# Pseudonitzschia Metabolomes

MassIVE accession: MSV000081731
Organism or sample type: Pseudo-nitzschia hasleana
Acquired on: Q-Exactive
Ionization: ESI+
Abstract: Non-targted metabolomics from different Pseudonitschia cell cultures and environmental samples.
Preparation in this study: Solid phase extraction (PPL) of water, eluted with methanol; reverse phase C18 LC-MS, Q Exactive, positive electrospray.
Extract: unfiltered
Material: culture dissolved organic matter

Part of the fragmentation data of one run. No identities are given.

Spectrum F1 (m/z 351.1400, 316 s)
strong (>30%): 150.078
medium (5-30%): 351.143
weak (<5%): 291.120 333.134

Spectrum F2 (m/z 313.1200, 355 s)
strong (>30%): 277.141 313.118
medium (5-30%): 123.081 169.086 235.131
weak (<5%): 97.065 109.065 165.092 177.091 189.127 281.165 295.154

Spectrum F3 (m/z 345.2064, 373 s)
strong (>30%): 345.210
medium (5-30%): 133.101 137.060 149.060 159.117 161.096 187.112 205.123 211.113 257.117 273.146 289.143 295.170 327.196

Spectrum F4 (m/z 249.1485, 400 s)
strong (>30%): 249.147
medium (5-30%): 95.049 119.086 133.065 147.081 149.096 151.076 175.075 185.133 189.128 193.086 195.117 213.128 231.138

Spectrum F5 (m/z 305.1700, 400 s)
strong (>30%): 151.076 207.138 305.174
medium (5-30%): 123.080 175.112 189.128 190.136 205.143 245.115 264.196 277.179 287.164
weak (<5%): 139.016 208.146

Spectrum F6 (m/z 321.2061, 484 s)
strong (>30%): 121.101 131.086 145.101 149.096 211.149 229.159 303.158 321.204
medium (5-30%): 81.070 91.054 105.070 107.086 133.102 169.101

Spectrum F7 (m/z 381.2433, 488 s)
strong (>30%): 173.096 381.245
medium (5-30%): 81.070 95.049 107.086 109.065 119.086 121.101 123.080 145.101 147.081 151.075 157.102 165.091

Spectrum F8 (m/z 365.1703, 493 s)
strong (>30%): 81.070 91.054 93.070 95.086 105.070 107.086 109.065 119.086 146.982 203.107 265.081 305.173 365.165
medium (5-30%): 189.128

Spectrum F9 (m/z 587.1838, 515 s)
strong (>30%): 282.980 287.132 587.185
medium (5-30%): 143.002 161.012 182.997 201.007 246.958 264.969 300.990 305.142 361.169
weak (<5%): 144.981 162.992

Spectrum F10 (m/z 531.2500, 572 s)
strong (>30%): 160.998 469.234
medium (5-30%): 95.086 285.243 289.180
weak (<5%): 81.070 85.101 109.101 211.206 286.246 287.249 309.242

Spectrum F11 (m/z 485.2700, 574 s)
strong (>30%): 139.016 201.035 285.242
medium (5-30%): 95.086 98.984
weak (<5%): 81.070 85.101 109.101 123.117 211.206 213.053 229.217 485.270

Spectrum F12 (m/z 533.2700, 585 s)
strong (>30%): 160.998 471.249
medium (5-30%): 311.258
weak (<5%): 81.070 83.086 95.086 97.101 121.101 135.117

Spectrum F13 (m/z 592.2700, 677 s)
strong (>30%): 592.269
medium (5-30%): 459.217 460.225 519.236 532.245 533.255 560.242
weak (<5%): 461.236 487.246 491.247 492.252 505.221 518.232 577.244

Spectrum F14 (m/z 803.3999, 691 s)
strong (>30%): 575.190 803.399
medium (5-30%): 270.986 293.150 329.028 555.222
weak (<5%): 168.955 198.965 228.976 273.180 286.981 288.995 348.978 473.253

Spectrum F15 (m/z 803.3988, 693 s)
strong (>30%): 803.400
medium (5-30%): 270.986 329.029 555.221 575.191
weak (<5%): 103.995 198.966 202.232 210.966 228.977 273.182 288.995 293.150

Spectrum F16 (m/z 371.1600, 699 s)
strong (>30%): 371.163
medium (5-30%): 326.333
weak (<5%): 80.945 91.058 143.100 196.888 246.295 271.985 281.246 325.329

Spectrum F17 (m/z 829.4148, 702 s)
strong (>30%): 829.415
medium (5-30%): 270.986 329.028 575.191 581.239
weak (<5%): 198.964 223.806 293.149 299.196 478.835

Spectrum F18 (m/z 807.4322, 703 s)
strong (>30%): 581.419
medium (5-30%): 345.205 351.252 807.427
weak (<5%): 145.159 184.074 305.212 498.542 501.288 577.267 579.222

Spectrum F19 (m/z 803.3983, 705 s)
strong (>30%): 575.192 803.399
medium (5-30%): 270.987 329.027 555.222
weak (<5%): 94.075 225.777 254.914 354.664 406.963

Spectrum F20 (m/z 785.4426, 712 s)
strong (>30%): 717.456
medium (5-30%): 469.280 489.246 559.434
weak (<5%): 146.195 165.900 177.039 264.929 431.460 517.947 589.280 619.966

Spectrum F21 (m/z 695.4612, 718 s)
strong (>30%): 455.253 695.458
weak (<5%): 123.079 377.325

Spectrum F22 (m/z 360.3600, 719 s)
strong (>30%): 91.054 360.363
medium (5-30%): 268.300

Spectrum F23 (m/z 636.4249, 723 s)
strong (>30%): 636.426
medium (5-30%): 396.216 438.227
weak (<5%): 379.190 420.217

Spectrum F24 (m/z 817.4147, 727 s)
strong (>30%): 817.417
medium (5-30%): 270.987 293.150 329.027 569.237 575.190
weak (<5%): 198.965 288.995 317.874 463.222 488.532 564.359 749.583

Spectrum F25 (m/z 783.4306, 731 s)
strong (>30%): 555.221 557.419 783.430
medium (5-30%): 270.986 273.181 329.027
weak (<5%): 198.965 286.979 288.998 325.234 413.844 483.144 522.904 551.250

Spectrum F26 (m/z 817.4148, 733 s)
strong (>30%): 575.189 817.415
medium (5-30%): 270.987 329.028 569.238
weak (<5%): 111.086 174.939 293.151 322.162 341.360 376.214 430.935 657.599 783.409

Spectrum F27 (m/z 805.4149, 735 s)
strong (>30%): 805.415
medium (5-30%): 270.987 329.029 555.221 577.207
weak (<5%): 101.072 108.992 195.003 257.997 273.182 288.996 295.164 418.810 637.429

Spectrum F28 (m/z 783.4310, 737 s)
strong (>30%): 555.222 557.419 783.431
medium (5-30%): 270.986 273.180 329.028
weak (<5%): 198.966 230.994 288.997 325.236 347.220 551.251

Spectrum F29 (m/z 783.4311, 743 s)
strong (>30%): 555.222 783.432
medium (5-30%): 270.986 273.180 329.028 557.419
weak (<5%): 198.965 228.975 286.982 288.997 325.235 347.220 453.282 551.255

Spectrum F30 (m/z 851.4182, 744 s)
strong (>30%): 555.222 783.432
medium (5-30%): 270.986 329.028
weak (<5%): 273.180
